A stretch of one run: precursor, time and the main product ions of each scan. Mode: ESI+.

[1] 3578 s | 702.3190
[265.254;3 / 266.284;5 / 279.028;2 / 311.257;4 / 315.053;2 / 339.290;100 / 364.261;12 / 516.928;2 / 590.290;2 / 702.323;50]

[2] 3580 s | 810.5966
[146.982;100 / 184.074;31 / 265.253;2 / 467.254;5 / 605.552;53 / 606.555;2 / 627.533;86 / 628.539;4 / 751.525;29 / 810.602;11]

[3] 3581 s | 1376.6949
[774.758;51 / 782.552;68 / 785.304;46 / 796.692;70 / 808.731;50 / 810.727;42 / 1285.127;46 / 1316.814;44 / 1358.376;100 / 1359.102;66]

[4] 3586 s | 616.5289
[240.232;20 / 359.256;68 / 360.313;8 / 557.536;7 / 558.407;7 / 581.552;9 / 598.556;69 / 599.540;100 / 600.501;7 / 608.113;8]

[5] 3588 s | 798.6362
[184.003;87 / 184.977;6 / 591.643;2 / 615.658;3 / 655.783;4 / 656.724;10 / 657.704;100 / 738.637;9 / 739.622;19 / 755.580;9]

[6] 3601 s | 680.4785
[535.713;8 / 620.558;10 / 622.601;11 / 624.398;29 / 627.138;7 / 644.675;7 / 645.641;7 / 662.564;100 / 663.499;42 / 671.959;8]

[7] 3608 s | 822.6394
[183.983;69 / 395.314;2 / 554.413;1 / 639.617;3 / 681.620;100 / 762.586;8 / 763.622;35 / 779.723;1 / 804.681;2 / 822.643;26]

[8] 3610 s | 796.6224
[184.002;100 / 528.389;4 / 654.694;5 / 655.649;91 / 735.669;4 / 736.645;54 / 737.620;51 / 752.598;5 / 753.685;4 / 778.794;4]

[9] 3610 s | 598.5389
[296.331;1 / 297.333;1 / 312.327;1 / 313.328;2 / 324.365;1 / 325.367;2 / 341.361;1 / 579.627;9 / 580.630;3 / 598.537;100]

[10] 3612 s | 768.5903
[146.982;46 / 164.009;18 / 184.073;100 / 379.321;21 / 563.540;42 / 585.523;22 / 605.551;17 / 627.531;24 / 709.514;84 / 768.587;12]

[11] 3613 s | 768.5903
[184.007;4 / 379.396;3 / 390.306;12 / 406.355;5 / 432.392;3 / 627.627;33 / 670.639;3 / 709.601;100 / 725.565;12 / 750.704;4]

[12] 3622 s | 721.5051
[183.995;100 / 184.976;12 / 465.450;5 / 565.697;12 / 580.631;9 / 606.663;5 / 623.684;7 / 661.675;7 / 702.673;5 / 703.616;19]

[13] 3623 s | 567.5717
[283.286;22 / 284.264;2 / 310.357;100 / 311.276;25 / 312.295;2 / 327.376;23 / 328.337;32 / 329.323;4 / 548.628;27 / 549.585;6]

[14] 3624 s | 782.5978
[389.421;23 / 390.405;42 / 391.438;25 / 392.415;74 / 393.360;95 / 394.329;45 / 602.689;100 / 620.672;42 / 723.594;51 / 764.681;25]

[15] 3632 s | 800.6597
[183.981;100 / 184.979;21 / 185.979;5 / 620.754;14 / 659.674;36 / 677.706;5 / 741.652;5 / 757.648;32 / 758.663;6 / 782.747;50]

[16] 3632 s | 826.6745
[120.966;20 / 164.009;27 / 184.073;100 / 185.077;13 / 222.014;11 / 335.331;10 / 487.222;18 / 685.554;45 / 703.567;6 / 783.530;45]

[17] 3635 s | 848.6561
[184.074;10 / 848.659;100]

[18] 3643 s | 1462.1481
[367.310;12 / 392.329;45 / 393.334;17 / 730.688;50 / 731.728;100 / 732.678;71 / 982.078;28 / 983.065;22 / 1444.325;15 / 1462.150;56]

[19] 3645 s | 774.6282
[167.913;1 / 183.984;100 / 184.973;17 / 185.968;3 / 504.453;3 / 505.382;5 / 506.383;1 / 508.462;1 / 509.416;1 / 731.518;7]

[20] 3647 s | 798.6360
[183.961;100 / 184.792;3 / 392.297;4 / 407.318;2 / 657.642;63 / 737.624;2 / 738.624;18 / 739.592;10 / 755.465;3 / 780.705;2]

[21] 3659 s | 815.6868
[184.010;100 / 184.992;25 / 186.010;9 / 717.595;1 / 756.714;1 / 757.816;1 / 772.726;1 / 797.150;3 / 797.821;22 / 806.997;2]

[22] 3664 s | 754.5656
[363.331;10 / 392.358;41 / 415.317;4 / 591.718;7 / 613.703;14 / 631.691;7 / 695.626;6 / 710.688;18 / 711.641;100 / 736.700;7]

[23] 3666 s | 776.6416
[125.000;1 / 146.982;1 / 184.074;100 / 185.077;21 / 186.078;8 / 652.602;14]

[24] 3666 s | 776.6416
[183.981;100 / 184.954;21 / 185.957;4 / 652.681;89 / 732.615;1 / 733.583;4]

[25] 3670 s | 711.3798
[337.401;22 / 564.618;9 / 565.643;100 / 587.650;46 / 590.594;18 / 591.659;35 / 612.664;21 / 613.656;21 / 693.707;19 / 694.491;12]

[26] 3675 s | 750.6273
[184.011;100 / 185.004;30 / 186.022;11 / 364.289;12 / 387.357;5 / 390.307;9 / 609.686;6 / 626.714;68 / 707.712;7 / 732.614;7]

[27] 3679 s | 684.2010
[149.045;25 / 221.085;44 / 225.043;24 / 281.052;18 / 285.010;16 / 341.018;100 / 355.070;67 / 359.029;70 / 400.985;16 / 429.089;40]

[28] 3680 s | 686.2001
[221.085;66 / 341.018;87 / 342.019;52 / 343.016;92 / 355.071;75 / 357.068;83 / 359.029;59 / 361.027;64 / 429.089;48 / 431.087;100]

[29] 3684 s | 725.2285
[361.331;31 / 364.256;100 / 365.351;55 / 600.589;28 / 627.603;44 / 666.559;29 / 681.494;69 / 682.564;28 / 706.775;30 / 707.727;52]

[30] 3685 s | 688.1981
[149.045;36 / 221.085;42 / 341.018;32 / 342.019;39 / 343.016;100 / 344.016;42 / 345.013;36 / 357.068;67 / 361.026;68 / 431.087;34]

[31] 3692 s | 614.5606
[313.253;23 / 314.275;39 / 315.252;27 / 339.294;15 / 340.295;35 / 341.290;27 / 579.523;100 / 595.756;7 / 596.796;22 / 597.568;94]

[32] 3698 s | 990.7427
[426.089;10 / 606.434;10 / 648.837;30 / 796.812;15 / 810.785;12 / 852.048;10 / 930.777;14 / 932.896;12 / 972.948;100 / 973.942;12]

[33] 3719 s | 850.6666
[183.993;100 / 564.580;3 / 651.617;3 / 667.646;4 / 709.705;76 / 749.645;2 / 768.669;3 / 790.726;6 / 791.689;16 / 832.888;2]

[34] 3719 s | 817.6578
[184.007;100 / 184.969;20 / 185.977;5 / 632.797;1 / 757.632;2 / 758.589;1 / 774.641;1 / 799.778;8]

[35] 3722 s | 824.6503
[184.023;100 / 184.872;2 / 538.569;2 / 641.721;2 / 683.674;61 / 764.715;13 / 765.683;29 / 780.647;2 / 781.779;4 / 806.891;2]

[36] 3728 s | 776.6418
[183.965;100 / 184.955;22 / 185.947;7 / 392.360;2 / 511.511;1 / 635.641;2 / 652.646;23 / 733.615;4 / 758.805;2 / 776.635;12]

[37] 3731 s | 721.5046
[183.999;100 / 185.076;13 / 395.427;10 / 580.127;12 / 580.799;31 / 661.736;12 / 663.770;10 / 703.002;14 / 703.716;44 / 704.663;13]

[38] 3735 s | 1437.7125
[619.864;57 / 646.360;46 / 796.079;48 / 863.707;49 / 1011.488;51 / 1170.733;68 / 1288.304;50 / 1353.022;86 / 1378.248;100 / 1420.122;82]

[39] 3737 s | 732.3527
[99.121;7 / 138.108;7 / 152.030;7 / 184.073;100 / 204.074;8 / 285.936;7 / 402.330;7 / 424.434;7 / 590.518;9 / 732.356;27]

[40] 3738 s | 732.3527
[184.044;100 / 364.416;4 / 392.431;21 / 393.357;30 / 394.428;11 / 591.779;38 / 671.853;6 / 713.807;13 / 714.771;29 / 715.847;4]

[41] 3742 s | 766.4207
[120.966;12 / 146.982;24 / 164.008;18 / 184.073;100 / 279.268;5 / 561.523;6 / 603.576;7 / 668.474;13 / 707.498;21 / 723.531;20]

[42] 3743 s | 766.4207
[184.010;14 / 625.640;12 / 641.754;6 / 642.770;5 / 668.627;14 / 707.623;100 / 708.907;9 / 723.623;82 / 748.790;8 / 749.651;8]

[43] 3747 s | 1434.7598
[802.614;41 / 838.758;37 / 1051.161;39 / 1179.734;37 / 1291.563;64 / 1361.798;33 / 1375.157;45 / 1398.893;37 / 1416.367;81 / 1417.127;100]

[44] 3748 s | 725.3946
[151.059;1 / 237.276;1 / 249.300;2 / 333.324;33 / 340.003;26 / 351.341;100 / 705.601;1 / 707.047;4 / 708.307;44]

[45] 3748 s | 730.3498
[121.101;3 / 135.117;3 / 184.074;5 / 265.252;2 / 294.316;6 / 339.290;100 / 364.261;3 / 367.321;17 / 392.292;16 / 730.352;18]

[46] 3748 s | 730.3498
[339.344;25 / 364.302;19 / 367.429;4 / 392.344;100 / 420.451;1 / 670.823;2 / 711.806;3 / 712.713;16]

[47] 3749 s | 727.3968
[335.391;28 / 340.180;27 / 341.121;10 / 342.143;30 / 454.420;11 / 668.644;20 / 669.732;11 / 708.329;11 / 709.671;56 / 710.471;100]

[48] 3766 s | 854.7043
[146.982;10 / 167.980;5 / 184.073;36 / 400.997;4 / 485.327;4 / 486.334;5 / 670.609;13 / 671.614;100 / 691.632;6 / 795.606;11]

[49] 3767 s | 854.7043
[184.062;3 / 655.663;8 / 671.810;3 / 794.772;14 / 795.701;100 / 796.694;12 / 811.661;7 / 816.775;2 / 836.749;7 / 837.768;3]

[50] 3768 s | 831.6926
[183.994;100 / 184.833;2 / 690.779;7 / 708.826;2 / 771.798;3 / 772.656;2 / 773.796;2 / 787.604;3 / 788.706;40 / 813.798;35]

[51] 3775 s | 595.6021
[310.383;100 / 311.358;47 / 312.353;6 / 327.373;17 / 328.380;30 / 329.375;9 / 576.712;7 / 577.703;10]

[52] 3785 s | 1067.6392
[675.208;1 / 693.289;1 / 711.300;2 / 731.268;12 / 787.331;52 / 843.393;100 / 899.456;43 / 955.519;19]

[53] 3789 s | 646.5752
[240.226;2 / 262.250;4 / 264.319;3 / 338.303;3 / 384.371;3 / 389.313;3 / 586.634;2 / 616.636;19 / 628.654;100 / 629.636;11]

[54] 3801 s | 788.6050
[183.967;100 / 184.843;3 / 603.650;13 / 646.826;2 / 647.658;27 / 690.669;2 / 728.761;2 / 729.637;2 / 769.768;3 / 770.750;4]

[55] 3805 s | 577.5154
[93.070;3 / 95.085;22 / 97.101;9 / 109.101;16 / 111.117;5 / 121.101;8 / 123.117;8 / 135.117;6 / 149.133;4 / 577.516;100]

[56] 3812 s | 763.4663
[184.009;25 / 283.032;14 / 322.037;23 / 389.451;45 / 407.411;100 / 506.198;16 / 507.223;12 / 508.159;12 / 621.693;15 / 746.495;20]

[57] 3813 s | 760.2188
[149.045;22 / 184.074;100 / 221.085;21 / 281.052;38 / 282.052;14 / 283.049;17 / 299.062;24 / 341.018;17 / 355.070;16 / 417.035;21]

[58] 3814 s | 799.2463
[183.984;67 / 591.713;6 / 657.683;15 / 658.763;41 / 738.709;16 / 739.639;100 / 740.616;27 / 755.605;19 / 780.870;23 / 781.781;32]

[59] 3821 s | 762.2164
[184.008;100 / 281.037;42 / 282.042;33 / 283.047;69 / 431.091;44 / 505.159;61 / 506.195;39 / 507.133;67 / 620.714;91 / 621.672;30]

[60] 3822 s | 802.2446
[184.028;100 / 185.014;12 / 561.504;2 / 603.761;3 / 660.807;4 / 661.744;40 / 741.740;2 / 759.654;5 / 783.830;8 / 784.811;7]

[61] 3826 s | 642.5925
[264.269;50 / 278.285;26 / 309.279;6 / 345.176;9 / 354.403;7 / 355.282;13 / 369.301;21 / 383.314;19 / 537.487;9 / 624.620;100]

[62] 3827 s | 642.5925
[340.289;14 / 341.309;22 / 342.334;21 / 355.293;15 / 369.345;16 / 383.428;16 / 537.564;16 / 607.726;42 / 624.665;100 / 625.703;75]

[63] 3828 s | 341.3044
[81.095;28 / 95.028;41 / 97.010;31 / 109.089;25 / 122.996;25 / 249.246;20 / 267.235;57 / 285.269;100 / 323.269;24 / 341.301;88]

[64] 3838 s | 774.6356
[184.039;100 / 185.073;2 / 393.371;2 / 619.725;1 / 632.750;1 / 633.732;16 / 714.725;1 / 731.613;3 / 755.841;2 / 756.786;6]

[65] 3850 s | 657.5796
[159.117;7 / 173.133;7 / 187.149;7 / 201.164;20 / 215.180;19 / 295.242;19 / 313.253;100 / 331.264;11 / 387.290;27 / 657.575;79]

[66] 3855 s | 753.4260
[249.312;1 / 263.301;1 / 277.291;1 / 305.337;1 / 340.018;20 / 361.412;33 / 379.393;100 / 392.336;2 / 734.604;2 / 736.301;31]

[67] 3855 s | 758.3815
[184.074;100 / 281.051;5 / 339.290;68 / 341.018;5 / 364.261;7 / 367.321;63 / 392.293;9 / 395.352;40 / 420.325;11 / 758.385;52]

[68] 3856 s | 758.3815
[184.035;15 / 280.987;8 / 339.310;20 / 364.295;51 / 367.369;21 / 392.305;84 / 395.402;17 / 420.357;100 / 503.255;10 / 740.793;33]

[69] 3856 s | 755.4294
[339.992;17 / 342.011;20 / 361.378;35 / 362.409;18 / 363.409;28 / 379.413;100 / 380.437;50 / 381.407;71 / 737.506;24 / 738.444;49]

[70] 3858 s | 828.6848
[183.997;100 / 184.965;1 / 564.460;2 / 629.624;1 / 687.685;73 / 768.677;2 / 769.651;2 / 785.653;1 / 810.799;2 / 811.596;1]

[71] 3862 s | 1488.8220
[885.987;29 / 914.490;27 / 1112.451;29 / 1234.721;52 / 1257.727;70 / 1302.082;62 / 1415.311;40 / 1421.168;40 / 1427.739;24 / 1429.020;100]

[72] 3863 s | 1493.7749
[851.477;31 / 852.416;32 / 873.537;39 / 897.456;40 / 1195.118;31 / 1378.178;37 / 1450.971;85 / 1464.142;43 / 1475.606;79 / 1476.387;100]

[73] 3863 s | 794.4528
[95.085;2 / 120.966;4 / 146.982;17 / 164.008;7 / 184.073;100 / 307.299;3 / 589.555;4 / 611.541;3 / 735.531;15 / 751.561;8]

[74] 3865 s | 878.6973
[184.036;100 / 592.601;4 / 695.761;2 / 736.891;2 / 737.820;30 / 796.773;3 / 818.870;5 / 819.806;13 / 860.021;2 / 860.934;2]

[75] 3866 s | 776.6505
[183.998;100 / 184.968;4 / 385.302;1 / 392.297;3 / 591.539;2 / 634.698;4 / 635.705;16 / 652.660;1 / 733.678;1 / 758.728;2]

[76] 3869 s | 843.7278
[183.976;100 / 185.031;3 / 661.763;1 / 719.760;3 / 758.461;5 / 783.728;6 / 784.734;4 / 825.226;2 / 825.827;17 / 826.749;2]

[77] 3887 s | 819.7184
[184.007;100 / 184.957;28 / 185.951;12 / 634.653;10 / 678.747;1 / 695.671;3 / 759.651;6 / 760.592;5 / 801.735;16 / 802.807;2]

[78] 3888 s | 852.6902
[183.993;38 / 425.421;1 / 566.665;1 / 669.743;1 / 711.710;100 / 712.332;2 / 792.688;14 / 793.705;31 / 809.730;1 / 834.828;2]

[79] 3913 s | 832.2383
[149.045;30 / 184.074;21 / 221.085;49 / 281.052;48 / 285.010;20 / 299.062;33 / 341.018;28 / 355.070;100 / 359.029;19 / 415.037;23]

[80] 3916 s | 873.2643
[184.011;55 / 185.117;11 / 599.601;77 / 812.874;22 / 813.782;100 / 814.703;64 / 815.563;13 / 829.821;24 / 854.919;97 / 855.871;76]

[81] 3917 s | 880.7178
[125.000;1 / 184.074;26 / 185.077;5 / 186.078;1 / 880.722;100]

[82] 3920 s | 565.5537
[155.039;22 / 169.171;22 / 183.107;26 / 197.215;19 / 253.204;35 / 281.242;20 / 291.245;42 / 297.236;50 / 309.311;100 / 547.558;30]

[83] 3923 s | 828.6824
[183.970;100 / 564.503;1 / 629.647;1 / 687.719;12 / 768.778;2 / 769.654;2 / 785.663;1 / 810.117;1 / 810.828;3 / 811.601;1]

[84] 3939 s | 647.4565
[147.117;1 / 189.164;1 / 291.115;1 / 347.178;4 / 385.230;1 / 403.240;1 / 441.293;12 / 442.296;2 / 591.397;3 / 647.459;100]

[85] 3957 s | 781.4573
[291.284;1 / 293.314;1 / 305.302;1 / 339.955;19 / 389.407;46 / 406.734;6 / 407.424;100 / 656.685;1 / 762.619;2 / 764.264;24]

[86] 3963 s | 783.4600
[339.996;11 / 342.101;17 / 389.466;49 / 391.466;27 / 407.411;100 / 408.488;66 / 409.504;93 / 723.557;14 / 765.328;10 / 766.466;48]

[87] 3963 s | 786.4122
[97.101;2 / 125.000;3 / 184.073;100 / 339.290;16 / 367.320;5 / 392.296;4 / 395.352;29 / 423.382;3 / 448.356;4 / 786.415;71]

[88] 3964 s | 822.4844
[184.020;75 / 521.529;6 / 639.676;3 / 681.725;5 / 762.859;7 / 763.663;100 / 779.827;22 / 804.037;4 / 804.780;15 / 805.756;6]

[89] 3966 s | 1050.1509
[268.301;2 / 269.304;2 / 296.332;2 / 297.335;2 / 507.569;2 / 524.578;49 / 525.580;100 / 526.583;55 / 527.587;5]

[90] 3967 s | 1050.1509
[524.897;64 / 525.700;100 / 526.548;48 / 527.189;1]

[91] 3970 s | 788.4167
[183.980;100 / 647.737;6 / 729.593;7 / 769.783;12 / 770.736;10]

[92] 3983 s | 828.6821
[183.999;100 / 564.622;1 / 629.627;2 / 687.704;7 / 768.771;4 / 769.716;2 / 785.521;2 / 809.948;2 / 810.846;9 / 811.798;3]

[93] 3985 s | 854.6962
[183.976;100 / 655.687;3 / 713.773;9 / 794.706;6 / 795.759;25 / 796.648;3 / 811.675;12 / 835.889;4 / 836.974;10 / 837.773;4]

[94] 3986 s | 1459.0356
[853.497;25 / 857.662;23 / 858.566;18 / 867.546;64 / 871.510;100 / 876.532;18 / 881.780;23 / 885.509;56 / 1399.383;25 / 1441.225;30]

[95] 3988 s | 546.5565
[100.112;1 / 282.315;1 / 293.269;11 / 294.277;3 / 321.300;12 / 322.308;2 / 531.536;2 / 546.558;100]

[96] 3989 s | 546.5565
[293.313;37 / 294.291;100 / 321.376;43 / 322.379;98 / 447.399;19 / 488.508;9 / 489.353;10 / 510.786;11 / 528.544;40 / 529.509;58]

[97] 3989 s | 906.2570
[149.045;16 / 184.073;100 / 221.085;30 / 225.043;13 / 281.051;20 / 299.062;13 / 341.018;32 / 355.070;42 / 359.029;23 / 429.089;14]

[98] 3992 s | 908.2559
[149.045;24 / 184.073;100 / 221.085;35 / 225.043;18 / 281.051;20 / 341.018;31 / 355.070;33 / 356.071;18 / 357.068;19 / 359.029;20]

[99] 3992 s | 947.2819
[133.961;6 / 167.914;6 / 184.073;100 / 407.388;6 / 425.125;6 / 440.862;6 / 448.981;6 / 664.495;9 / 906.031;6 / 945.299;6]

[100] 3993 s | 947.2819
[690.647;14 / 753.543;15 / 864.792;14 / 865.861;44 / 886.817;32 / 887.801;41 / 888.747;37 / 910.822;14 / 928.867;100 / 929.892;87]

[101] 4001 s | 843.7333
[183.990;100 / 185.034;2 / 697.776;2 / 719.746;8 / 783.826;5 / 784.676;2 / 785.601;3 / 807.871;2 / 825.752;37 / 826.707;2]

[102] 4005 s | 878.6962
[184.006;32 / 283.332;7 / 437.458;3 / 451.465;3 / 603.706;5 / 604.725;30 / 818.828;8 / 819.768;100 / 820.819;4 / 860.774;10]

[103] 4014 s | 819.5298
[95.085;4 / 97.101;3 / 109.101;3 / 111.117;3 / 125.000;3 / 146.982;9 / 184.073;100 / 185.077;18 / 186.078;7 / 322.014;6]

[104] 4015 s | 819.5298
[184.077;17 / 322.008;13 / 445.522;58 / 463.525;100 / 634.655;13 / 673.678;36 / 695.712;35 / 759.778;9 / 801.837;28 / 802.657;16]

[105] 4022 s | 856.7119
[183.991;100 / 281.146;2 / 575.462;3 / 592.629;2 / 599.517;3 / 601.529;4 / 715.788;4 / 796.743;4 / 837.905;3 / 838.859;7]

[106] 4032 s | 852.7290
[146.982;26 / 164.009;5 / 184.074;100 / 400.998;5 / 577.519;3 / 647.634;21 / 669.616;12 / 689.645;4 / 711.627;5 / 793.608;42]

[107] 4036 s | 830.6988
[183.976;100 / 647.570;1 / 689.706;35 / 770.576;2 / 771.661;2 / 811.926;1 / 812.808;5 / 813.681;2]

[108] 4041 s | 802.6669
[184.014;100 / 522.573;5 / 661.708;16 / 742.749;4 / 743.654;4 / 744.751;4 / 759.659;4 / 767.067;4 / 783.968;9 / 784.878;18]

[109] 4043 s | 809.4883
[305.340;1 / 340.053;16 / 347.407;1 / 417.492;52 / 434.253;3 / 435.521;100 / 749.592;1 / 790.819;2 / 791.935;4 / 792.574;10]

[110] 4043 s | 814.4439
[125.000;3 / 184.074;100 / 339.290;32 / 340.293;4 / 378.410;3 / 395.352;5 / 423.384;15 / 451.415;3 / 476.386;6 / 814.446;23]

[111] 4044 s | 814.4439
[184.026;13 / 339.304;14 / 364.347;8 / 392.352;37 / 420.380;16 / 423.462;12 / 448.392;10 / 476.444;100 / 795.864;13 / 796.821;31]

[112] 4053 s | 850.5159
[184.067;3 / 576.604;2 / 577.559;6 / 645.638;3 / 667.671;3 / 791.600;100 / 792.643;3 / 807.723;3 / 832.820;6 / 833.729;3]

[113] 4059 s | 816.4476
[184.032;100 / 185.054;6 / 477.426;7 / 478.460;8 / 675.793;85 / 757.021;10 / 757.746;13 / 797.935;21 / 798.815;39 / 799.871;18]

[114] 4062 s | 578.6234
[256.264;5 / 270.280;3 / 284.295;4 / 312.327;4 / 326.342;3 / 340.358;4 / 578.619;100]

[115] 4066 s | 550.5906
[294.333;18 / 296.355;27 / 300.359;50 / 490.559;6 / 492.468;6 / 493.344;6 / 495.378;20 / 506.747;7 / 532.689;100 / 533.653;51]

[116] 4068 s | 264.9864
[97.101;2 / 109.101;1 / 135.117;1 / 221.993;5 / 222.977;100 / 223.978;34 / 224.979;5 / 241.988;2 / 247.242;1 / 264.987;22]

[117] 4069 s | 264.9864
[95.086;6 / 125.104;6 / 137.139;7 / 151.130;6 / 177.213;6 / 191.230;5 / 205.159;11 / 206.147;8 / 229.267;7 / 247.263;100]

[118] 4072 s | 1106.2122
[296.332;5 / 297.335;4 / 534.599;1 / 535.602;2 / 552.609;56 / 553.612;100 / 554.615;50 / 555.617;5]

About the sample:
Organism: Homo sapiens
Mass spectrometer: LTQ Orbitrap Velos
Run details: method: lipidomics, positive mode; material: Calu-3 2B4 cells; time: 24 hours; treatment: MERS-CoV expressing RFP infection
Title: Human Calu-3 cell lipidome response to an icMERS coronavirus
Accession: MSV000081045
